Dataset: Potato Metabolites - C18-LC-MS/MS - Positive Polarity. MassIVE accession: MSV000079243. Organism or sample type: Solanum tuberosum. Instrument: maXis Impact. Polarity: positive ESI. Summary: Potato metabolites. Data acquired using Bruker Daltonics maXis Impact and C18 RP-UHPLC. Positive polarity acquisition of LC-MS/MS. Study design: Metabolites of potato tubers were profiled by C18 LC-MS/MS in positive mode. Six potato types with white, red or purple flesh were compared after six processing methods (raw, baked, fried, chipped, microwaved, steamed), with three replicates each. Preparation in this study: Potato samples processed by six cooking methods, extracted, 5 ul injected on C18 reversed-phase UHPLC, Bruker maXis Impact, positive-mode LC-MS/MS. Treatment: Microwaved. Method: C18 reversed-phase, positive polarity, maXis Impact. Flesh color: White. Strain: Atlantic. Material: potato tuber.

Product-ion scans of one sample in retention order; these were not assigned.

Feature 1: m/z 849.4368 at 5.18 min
129.1004; 20
169.1324; 15
187.0696; 27
187.1458; 34
201.1233; 46
215.1391; 42
219.1315; 22
231.1152; 17
272.1583; 40
300.1576; 31
318.1102; 48
369.1750; 22
373.2107; 17
383.1939; 27
401.2003; 48
417.1780; 17
433.2102; 21
439.2335; 19
456.2401; 32
456.2873; 18
484.2582; 15
486.2358; 17
504.2520; 23
514.2313; 41
532.2423; 55
585.3064; 15
603.3110; 30
603.4162; 20
613.2980; 56
614.3116; 16
631.3069; 39
632.3105; 21
633.2949; 25
635.3069; 17
732.3610; 31
849.4376; 100

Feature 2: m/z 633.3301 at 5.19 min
89.1091; 17
104.0522; 44
110.0691; 31
129.1015; 100
130.0513; 25
130.0867; 20
130.1079; 23
141.0718; 23
146.0637; 44
155.1180; 20
156.0696; 21
169.0654; 33
169.1315; 19
174.0563; 32
183.1097; 39
183.1501; 25
186.0862; 27
197.1276; 20
200.1401; 51
216.1408; 19
227.1076; 28
228.1300; 18
239.1739; 18
254.1508; 25
258.1473; 18
265.1557; 20
270.1053; 17
284.1418; 29
288.1009; 27
341.1507; 17
396.2151; 21
454.2278; 19
475.2306; 23
491.2628; 19
567.2810; 19
631.1357; 27

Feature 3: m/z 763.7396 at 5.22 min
110.0702; 12
129.0986; 15
136.0756; 19
147.1192; 10
199.1149; 9
201.1236; 10
205.1225; 9
211.1712; 16
221.1258; 11
227.1102; 12
227.1782; 11
229.1150; 11
315.1314; 11
346.7122; 31
347.2187; 13
360.7110; 12
393.1856; 22
395.2025; 100
396.2034; 13
410.7477; 11
411.2451; 12
446.7360; 78
447.2386; 55
447.7358; 11
470.2721; 13
489.2846; 29
489.7837; 18
503.2771; 24
503.7769; 19
559.8231; 12
584.3522; 11
610.3429; 12
622.0242; 15
623.0348; 10
728.7233; 10
752.4224; 12

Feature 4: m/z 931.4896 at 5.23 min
120.0809; 6
199.1048; 8
212.1028; 22
217.1336; 17
219.1314; 13
245.1289; 11
281.1218; 9
286.1398; 6
299.1355; 17
318.2003; 5
346.1779; 12
380.1934; 10
398.1993; 15
415.1871; 10
457.2780; 6
467.2175; 6
562.2540; 12
616.3271; 57
617.3295; 15
729.3633; 5
772.8845; 6
789.3802; 6
807.9268; 7
808.4337; 9
812.9073; 8
813.4224; 5
813.9129; 5
821.9243; 12
822.4254; 12
857.4471; 6
857.9683; 6
865.9485; 6
921.9809; 8
922.4762; 10
929.4766; 7
931.4887; 100

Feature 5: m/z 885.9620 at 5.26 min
129.1013; 24
157.0945; 8
183.1500; 12
185.0942; 9
186.1226; 17
197.1283; 12
211.1440; 18
282.1085; 7
300.1203; 32
371.1554; 19
413.2031; 13
414.2033; 8
425.2394; 15
454.1919; 19
455.1949; 12
456.2444; 9
472.2030; 20
484.2390; 18
561.2855; 14
567.2731; 16
568.2818; 8
585.2859; 20
586.2882; 9
662.3312; 9
762.3973; 14
762.8951; 9
763.4037; 11
818.9425; 8
819.4462; 7
828.9169; 11
829.4121; 15
829.9135; 8
876.4409; 10
882.4844; 31
883.4875; 23
885.9608; 100

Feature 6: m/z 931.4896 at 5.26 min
120.0804; 17
129.1050; 12
130.0844; 14
199.1077; 11
212.1020; 18
217.1328; 23
219.1335; 19
245.1290; 14
250.1186; 9
258.1498; 9
268.1292; 12
281.1270; 12
299.1349; 23
317.0605; 9
328.1759; 10
380.1878; 13
398.2025; 15
415.1855; 11
433.1933; 12
598.3165; 9
616.3294; 57
617.3297; 16
684.3959; 9
699.8638; 9
807.9301; 14
812.9023; 9
812.9219; 9
813.4288; 10
821.9281; 16
822.4257; 18
857.4497; 9
865.4380; 14
866.4263; 10
922.4898; 13
928.9873; 13
931.4876; 100

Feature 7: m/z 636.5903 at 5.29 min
112.0868; 6
120.0775; 7
129.1010; 17
136.0738; 9
157.0972; 5
169.1325; 14
175.1173; 14
185.0974; 6
187.1079; 9
197.1261; 9
203.0638; 12
215.1015; 5
222.1122; 13
237.1313; 7
254.1595; 6
282.1082; 7
293.1817; 9
298.1073; 8
298.1769; 5
300.1179; 12
328.1803; 6
343.1577; 7
371.1546; 10
387.7130; 6
396.2266; 100
396.7282; 47
397.2310; 10
425.2379; 12
454.1902; 10
456.2457; 8
472.2023; 7
474.2585; 11
484.2362; 7
538.2932; 8
567.2737; 5
585.2853; 6

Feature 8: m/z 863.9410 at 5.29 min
86.0962; 8
97.0311; 7
115.0387; 7
120.0784; 8
129.1009; 16
130.0714; 7
136.0727; 18
184.1551; 7
193.1131; 7
211.1387; 11
229.1141; 9
229.1542; 7
235.1430; 10
242.1466; 14
244.0837; 7
246.1401; 9
325.2055; 8
326.1661; 7
343.2003; 10
394.2142; 8
395.2452; 7
450.2660; 7
486.2549; 10
569.4421; 7
570.2811; 11
593.3063; 7
670.3199; 7
758.3688; 9
766.8469; 7
797.9052; 11
804.3898; 8
855.4229; 19
855.9285; 18
856.4292; 16
856.6709; 8
863.9387; 100

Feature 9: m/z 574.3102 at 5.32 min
84.0836; 24
86.0966; 59
102.0516; 27
110.0694; 42
114.0979; 27
115.0557; 23
120.0776; 34
129.1023; 43
131.1179; 44
136.0780; 25
142.0581; 26
145.0310; 27
150.0554; 25
152.0534; 23
159.0902; 78
169.1321; 49
185.0525; 23
185.1620; 42
197.1279; 29
198.1283; 24
208.0931; 43
225.1183; 62
242.1473; 100
243.0924; 26
244.1364; 44
262.1465; 33
265.1166; 28
319.1096; 35
319.1498; 30
336.1443; 35
347.1601; 27
425.2095; 57
454.2703; 29
474.2259; 38
529.3098; 31
531.8091; 27

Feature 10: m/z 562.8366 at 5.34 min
86.0962; 14
129.1015; 18
132.1017; 16
183.1487; 18
185.1644; 100
186.1672; 15
187.1066; 42
198.1245; 11
208.1069; 19
209.0921; 19
211.1441; 13
213.1586; 32
215.1019; 18
225.1332; 9
226.1182; 30
231.1692; 21
243.1446; 47
244.1480; 7
308.1591; 7
325.1867; 21
326.1698; 44
327.1994; 13
333.6966; 8
339.1759; 7
340.1610; 16
342.2108; 8
357.1871; 26
425.2399; 10
440.2132; 18
447.7546; 10
454.3109; 7
455.2968; 12
456.2553; 11
551.3293; 9
552.3189; 15
556.3317; 12

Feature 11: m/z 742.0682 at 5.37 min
129.1015; 8
157.0989; 4
169.1343; 10
183.1492; 8
185.0944; 5
186.1266; 4
197.1286; 12
203.0670; 5
211.1429; 6
229.1197; 4
237.1335; 6
254.1620; 10
274.1072; 6
282.1096; 6
287.1726; 5
300.1194; 18
301.1205; 4
343.1595; 6
353.1550; 6
367.2418; 5
371.1548; 12
375.1469; 5
425.2371; 17
454.1917; 9
454.2756; 5
455.2571; 4
472.2035; 9
472.2874; 100
473.2868; 22
474.2913; 5
567.2776; 5
585.2863; 6
704.0383; 9
704.3730; 8
704.7050; 5
742.0679; 18

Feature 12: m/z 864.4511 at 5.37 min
86.0959; 7
136.0795; 7
175.1165; 12
185.1642; 47
199.1088; 19
211.1446; 10
213.1595; 100
214.1636; 18
227.1027; 55
228.1046; 11
326.1711; 25
326.2427; 17
327.1761; 8
340.1866; 8
385.2550; 19
386.2602; 6
489.2312; 7
499.2928; 6
556.3200; 25
557.3245; 6
604.2569; 7
652.4077; 7
671.3401; 6
701.8331; 77
702.3341; 58
702.8323; 27
703.3334; 14
758.3734; 29
758.8748; 31
759.3729; 10
799.4006; 14
800.4034; 8
860.4382; 6
861.4401; 10
862.4547; 22
864.4482; 20

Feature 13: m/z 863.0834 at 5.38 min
86.0957; 6
129.1010; 9
136.0739; 9
143.0696; 6
163.1111; 13
175.1193; 16
183.1530; 6
185.1638; 67
186.1686; 7
191.1049; 6
199.1061; 20
213.1596; 100
214.1614; 16
215.1076; 6
227.1021; 45
233.1157; 25
234.1242; 6
251.1271; 16
326.1706; 26
326.2444; 13
327.1745; 9
327.2413; 5
385.2550; 12
439.2540; 7
556.3150; 21
671.3485; 7
701.8328; 64
702.3339; 48
702.8354; 17
703.3365; 6
758.3699; 30
758.8726; 21
759.3787; 10
799.3998; 10
860.4428; 20
861.4367; 13

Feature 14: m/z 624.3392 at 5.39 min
86.0964; 3
120.0804; 14
129.1019; 11
136.0742; 3
166.0855; 24
167.0885; 3
183.1488; 5
185.1653; 13
187.1071; 12
207.1122; 7
213.1600; 4
215.1018; 4
226.1184; 3
230.0758; 3
235.1073; 3
253.1181; 23
254.1215; 4
313.1530; 2
326.1716; 12
327.1301; 3
334.1919; 3
341.1452; 3
358.1709; 5
393.9712; 4
413.9746; 3
440.2178; 3
448.2464; 5
455.9883; 3
457.2431; 3
475.9933; 3
477.9874; 7
540.0063; 13
558.0157; 6
570.3226; 9
571.3281; 4
622.0294; 100

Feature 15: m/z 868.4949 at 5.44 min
249.0953; 1
866.4792; 31
868.4936; 100

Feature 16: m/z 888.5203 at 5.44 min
85.0302; 9
98.0936; 8
109.1000; 18
116.1063; 20
121.0992; 6
126.1256; 20
129.0538; 25
129.1036; 5
130.0591; 7
147.0632; 15
157.0964; 6
166.1563; 7
213.1617; 8
239.0892; 6
239.1776; 7
253.1928; 16
380.3244; 27
381.3265; 13
398.3367; 42
399.3423; 12
416.3460; 21
417.3501; 6
578.3908; 5
706.4337; 6
724.4553; 12
725.4528; 6
852.4927; 10
853.4948; 6
868.4905; 7
870.5104; 92
871.5129; 50
872.5140; 17
884.4937; 20
885.4895; 28
886.5022; 100
888.5184; 96

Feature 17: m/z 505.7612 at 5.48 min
86.0980; 31
110.0735; 34
120.0791; 58
123.0848; 14
129.1010; 32
130.1022; 24
136.0748; 100
136.1069; 18
137.0778; 18
137.1300; 16
157.0959; 14
159.0930; 20
160.0961; 13
172.1105; 16
173.1321; 17
173.1516; 17
183.1097; 15
187.0830; 29
188.0877; 15
193.0984; 19
200.1371; 38
202.0851; 19
203.1360; 17
225.1728; 13
227.1563; 36
233.1584; 13
234.1218; 18
237.1328; 15
253.0941; 13
259.0970; 13
262.1239; 23
263.1351; 31
264.1492; 26
273.1729; 17
350.2111; 15
368.2429; 16

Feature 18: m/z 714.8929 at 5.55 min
86.0975; 8
129.1024; 10
157.0973; 4
169.1340; 9
183.1481; 6
185.0928; 8
186.1225; 11
187.1083; 4
197.1278; 8
199.1079; 4
203.0652; 6
211.1434; 7
229.1187; 4
274.1033; 6
280.1674; 4
300.1190; 15
343.1625; 4
371.1554; 12
375.1503; 4
378.7116; 5
387.2245; 6
425.2378; 9
426.2411; 4
443.7658; 4
454.1922; 12
472.2039; 12
473.2091; 4
486.3061; 5
486.8163; 4
552.8287; 100
553.3304; 69
553.8322; 23
554.3324; 7
567.2739; 5
585.2891; 9
686.6205; 4

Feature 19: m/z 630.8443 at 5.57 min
86.0958; 58
86.1144; 21
98.0193; 20
110.0711; 27
120.0797; 90
129.1026; 100
130.1046; 25
136.0744; 24
166.0857; 51
173.1302; 36
181.0991; 22
185.0594; 20
185.1647; 67
201.1235; 76
207.1134; 32
211.1462; 43
213.1600; 20
229.1197; 19
231.1384; 20
253.1178; 74
254.1210; 29
286.1574; 22
298.1447; 22
311.6814; 20
313.1504; 24
320.1931; 23
325.1808; 23
326.1689; 56
348.1900; 20
358.1739; 33
415.1854; 20
440.2072; 19
526.2959; 24
555.2376; 21
570.3189; 36
571.3136; 33

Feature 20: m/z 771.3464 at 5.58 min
85.0313; 11
120.0860; 18
129.1010; 14
136.0730; 21
140.0917; 12
159.0910; 100
160.0939; 17
169.0765; 22
170.0611; 29
171.0906; 26
181.0957; 35
187.0871; 37
188.0673; 16
204.1130; 27
208.1108; 13
209.0917; 13
215.0798; 29
227.1057; 13
229.1494; 12
243.1334; 26
263.1385; 14
267.0871; 12
287.1434; 22
314.1526; 70
315.1562; 19
316.1642; 35
359.1746; 17
360.1574; 98
361.1581; 39
395.1728; 54
396.1769; 25
405.1603; 16
422.1746; 20
506.2440; 13
586.3126; 12
771.3457; 14

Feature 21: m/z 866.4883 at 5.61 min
862.4921; 5
863.5004; 8
864.4727; 91
866.4873; 100

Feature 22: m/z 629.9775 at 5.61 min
101.0697; 21
110.0698; 10
120.0806; 46
128.1052; 11
129.1017; 52
155.1224; 9
163.0734; 9
173.1288; 100
174.1320; 11
181.1006; 8
183.1150; 13
199.1056; 10
201.1224; 29
203.0674; 9
217.1347; 41
218.1492; 28
226.1197; 10
227.1236; 11
231.0599; 8
233.1600; 8
242.1887; 12
245.1284; 26
249.1224; 19
277.1205; 10
324.1595; 8
331.2350; 8
351.0868; 8
351.1442; 9
374.1698; 29
375.1713; 9
424.1904; 10
447.1538; 8
456.1967; 8
521.2361; 19
522.2495; 12
608.3531; 13

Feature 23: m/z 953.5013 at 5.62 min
120.0787; 12
145.0480; 11
197.1351; 9
213.0857; 9
213.1626; 10
227.0976; 10
230.1131; 100
231.1185; 18
232.1212; 9
283.1790; 9
287.1694; 10
435.1587; 9
529.2469; 14
570.2779; 10
570.7812; 11
579.2922; 24
579.7891; 17
626.8244; 13
627.8167; 9
635.8325; 14
636.3340; 13
664.3450; 17
692.3738; 13
692.8704; 15
693.3860; 10
725.3618; 12
736.3914; 9
738.3798; 9
765.9073; 9
766.4121; 21
787.4138; 12
796.3960; 18
797.4123; 10
884.4928; 9
913.5031; 12
953.4909; 24

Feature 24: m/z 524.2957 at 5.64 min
85.0295; 7
97.0306; 3
103.0530; 2
120.0792; 3
127.0380; 9
129.0542; 7
136.0771; 2
145.0483; 4
163.0565; 2
220.0958; 2
255.0858; 2
291.1709; 2
398.3399; 100
399.3441; 26
400.3447; 4

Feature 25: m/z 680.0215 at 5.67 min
86.0985; 14
102.0566; 17
110.0697; 16
120.0809; 12
129.1008; 23
136.0752; 17
140.0744; 9
158.0809; 10
173.1290; 20
183.1127; 15
183.1487; 38
184.1529; 24
185.0881; 10
185.1673; 12
189.0879; 20
199.0723; 13
199.1062; 10
201.1235; 39
203.0997; 11
211.1441; 33
217.0815; 20
227.1072; 13
233.1304; 11
276.1331; 20
312.1570; 19
312.1917; 9
318.1265; 13
330.1653; 11
336.1538; 47
338.1641; 10
374.2052; 10
413.1981; 9
433.2056; 100
434.2107; 13
499.3286; 14
622.0292; 14

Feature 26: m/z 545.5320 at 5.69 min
101.0695; 10
104.0524; 19
110.0717; 22
120.0809; 100
121.0832; 8
129.0623; 10
129.1022; 28
130.0852; 9
146.0621; 21
147.1145; 7
159.0797; 12
167.0910; 10
169.0591; 12
174.0593; 8
186.0855; 14
195.0868; 9
197.1292; 14
205.0981; 21
216.0963; 29
216.1393; 9
222.1216; 10
224.1155; 7
242.1837; 7
252.1075; 10
253.0911; 12
260.1949; 7
301.1867; 8
329.1829; 7
333.1548; 15
347.6691; 7
365.1956; 9
367.1349; 9
383.1984; 7
514.2084; 7
542.7906; 13
543.2946; 9

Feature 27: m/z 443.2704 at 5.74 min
85.0285; 3
129.0549; 3
398.3420; 100
399.3448; 30
400.3468; 4

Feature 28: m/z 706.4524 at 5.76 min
706.3631; 1
706.4523; 100
706.6160; 1

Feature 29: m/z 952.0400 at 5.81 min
85.0282; 3
99.0800; 4
127.0390; 4
127.1110; 3
129.0544; 9
145.0506; 5
147.0648; 8
163.0601; 3
239.0917; 5
253.1956; 10
254.1973; 4
255.0860; 3
255.2099; 10
256.2126; 3
271.2056; 13
271.2412; 3
272.2074; 3
283.2429; 4
284.2415; 3
293.1230; 8
309.1165; 6
325.1118; 3
381.3153; 22
382.3171; 5
399.3253; 21
400.3292; 6
417.3339; 7
435.3391; 3
561.3770; 4
597.4038; 3
706.4495; 11
707.4553; 5
852.5089; 100
853.5109; 49
854.5144; 18
855.5200; 4

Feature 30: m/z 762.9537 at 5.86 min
86.0967; 23
129.1025; 12
141.1021; 17
169.0974; 55
173.1281; 57
174.1292; 9
187.1443; 54
201.1228; 22
215.1381; 26
226.1169; 9
245.1854; 33
252.1338; 100
253.1361; 17
270.1443; 65
271.1479; 11
287.0967; 11
316.1499; 10
337.2217; 12
355.2311; 13
365.2158; 17
372.1861; 11
383.2274; 16
412.2905; 20
469.2053; 17
487.2136; 19
496.3117; 10
514.3223; 57
515.3280; 13
555.3299; 9
631.8578; 17
632.3611; 15
640.8625; 15
641.3641; 12
688.4020; 12
688.9002; 9
698.3857; 9

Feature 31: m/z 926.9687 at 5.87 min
79.9893; 15
120.0809; 24
129.0957; 17
130.1036; 21
136.0751; 17
157.0969; 23
163.0731; 18
167.0809; 18
185.0904; 36
186.0922; 14
187.1467; 25
197.1257; 58
197.1669; 17
199.1080; 26
199.1430; 16
209.0892; 14
211.1444; 14
215.1376; 40
236.0725; 16
245.1254; 20
260.1230; 100
261.1270; 15
261.1805; 16
262.1615; 15
298.1774; 18
299.1803; 17
389.1698; 14
390.1770; 16
420.2190; 14
513.6078; 14
520.7557; 14
770.3875; 19
870.9354; 16
915.8380; 15
922.4509; 15
926.9702; 39

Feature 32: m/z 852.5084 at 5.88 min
120.0807; 1
850.4927; 1
852.5083; 100

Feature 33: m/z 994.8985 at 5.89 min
110.0720; 11
120.0801; 25
127.0854; 9
130.0631; 25
136.0752; 20
138.0535; 8
155.0815; 20
159.0912; 43
170.0622; 9
176.0825; 10
183.1502; 9
186.0900; 15
187.0868; 8
204.0815; 12
221.1025; 60
233.1268; 22
249.0981; 100
250.0965; 21
261.1229; 26
281.1522; 17
309.1566; 9
318.1436; 12
320.1340; 32
321.1332; 8
378.2055; 21
379.2052; 8
435.1605; 77
436.1638; 18
532.2089; 9
645.2985; 10
958.3793; 7
961.3635; 9
966.1400; 8
990.6426; 14
990.8858; 8
994.8973; 34

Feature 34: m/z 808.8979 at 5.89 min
86.0983; 18
120.0803; 45
129.1029; 17
136.0735; 24
169.1350; 24
183.1068; 22
185.1614; 20
201.0666; 21
203.0479; 18
221.1008; 18
228.1327; 25
233.1457; 23
251.1026; 100
252.1035; 23
263.1011; 31
279.0965; 50
280.0992; 40
285.1123; 17
289.2416; 18
299.1726; 25
311.1625; 17
324.1306; 17
330.1362; 19
333.1437; 22
409.1504; 21
419.7651; 17
426.1665; 22
541.1946; 68
543.3244; 21
595.2918; 21
612.2642; 18
613.2740; 29
640.2631; 34
739.3518; 22
754.3398; 20
791.4059; 18

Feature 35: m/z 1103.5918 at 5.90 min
129.0982; 2
168.0814; 2
169.1340; 4
186.0759; 2
197.1272; 4
201.1286; 2
204.0827; 4
217.1301; 3
237.1366; 3
245.1342; 3
254.1615; 4
266.1510; 2
287.1681; 4
310.2085; 2
369.2041; 2
425.2425; 7
472.2041; 4
543.2674; 2
567.3586; 4
644.3286; 2
858.4554; 3
866.4653; 2
917.9865; 2
923.5190; 3
937.5230; 3
990.0366; 2
1038.5485; 2
1047.0309; 3
1066.9961; 2
1081.5824; 3
1089.0876; 2
1089.5920; 2
1094.0804; 4
1094.5917; 4
1095.5740; 4
1103.5890; 100

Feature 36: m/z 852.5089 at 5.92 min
84.0827; 1
98.0986; 1
115.0864; 1
116.0700; 1
120.0806; 1
132.0984; 1
135.1285; 1
143.1239; 1
171.1105; 1
185.0998; 1
186.0885; 1
212.1020; 1
213.0863; 1
217.1308; 1
219.1337; 1
223.1097; 1
245.1353; 1
256.1305; 1
362.1633; 1
440.2441; 1
458.2673; 1
470.2801; 1
472.4731; 1
509.2626; 1
527.2839; 1
547.2939; 1
730.3636; 1
772.8817; 1
837.9302; 1
839.8364; 1
840.1518; 1
850.4933; 17
850.7847; 1
850.9476; 1
852.5074; 100

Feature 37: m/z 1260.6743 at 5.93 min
136.0755; 17
138.0543; 22
141.1047; 19
169.1001; 15
204.0857; 27
261.1255; 23
328.2249; 19
344.1615; 20
362.1690; 31
380.2003; 16
398.2039; 13
415.1964; 27
433.2061; 29
447.2606; 19
475.2536; 29
476.2503; 15
485.2443; 13
518.2910; 15
528.2730; 20
546.2870; 38
547.2888; 16
616.3320; 72
617.3320; 24
631.3702; 28
641.3474; 15
659.3731; 49
660.3837; 20
693.3533; 21
735.4196; 15
789.4433; 17
806.4400; 67
807.4492; 27
929.4705; 16
1094.5879; 14
1252.1711; 13
1260.6774; 100

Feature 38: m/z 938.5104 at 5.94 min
129.0526; 1
189.0769; 1
380.3316; 1
734.4465; 1
834.5005; 1
894.5164; 7
895.5217; 4
896.5224; 1
936.4934; 1
938.5102; 100

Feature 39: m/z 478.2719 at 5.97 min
85.0303; 8
86.0982; 3
103.0550; 4
105.0171; 3
110.0712; 6
111.0433; 11
111.0706; 3
120.0804; 14
129.0536; 14
129.1023; 7
147.0619; 3
157.0468; 3
171.0712; 2
173.1272; 6
183.1501; 3
186.1288; 3
215.0562; 8
217.1324; 4
219.1474; 4
226.1142; 4
239.0922; 3
243.1793; 3
245.1293; 6
246.1794; 8
247.1483; 4
253.0926; 4
255.0442; 4
368.1150; 3
380.3311; 5
398.3417; 100
399.3443; 30
400.3478; 6
426.3368; 3
458.7554; 3

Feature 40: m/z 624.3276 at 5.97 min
86.0968; 2
120.0814; 5
129.1020; 8
173.1287; 19
201.1241; 5
217.1329; 9
218.1474; 5
219.1505; 3
244.1269; 2
245.1280; 15
246.1312; 3
247.1440; 4
290.9284; 2
344.1958; 11
345.1981; 2
346.0863; 2
393.9695; 4
394.2114; 2
413.9769; 3
415.9745; 3
455.9881; 2
463.2700; 2
475.9922; 4
477.9892; 6
491.2662; 5
540.0055; 15
541.0074; 3
558.0181; 4
577.3636; 2
589.2054; 3
622.0292; 100
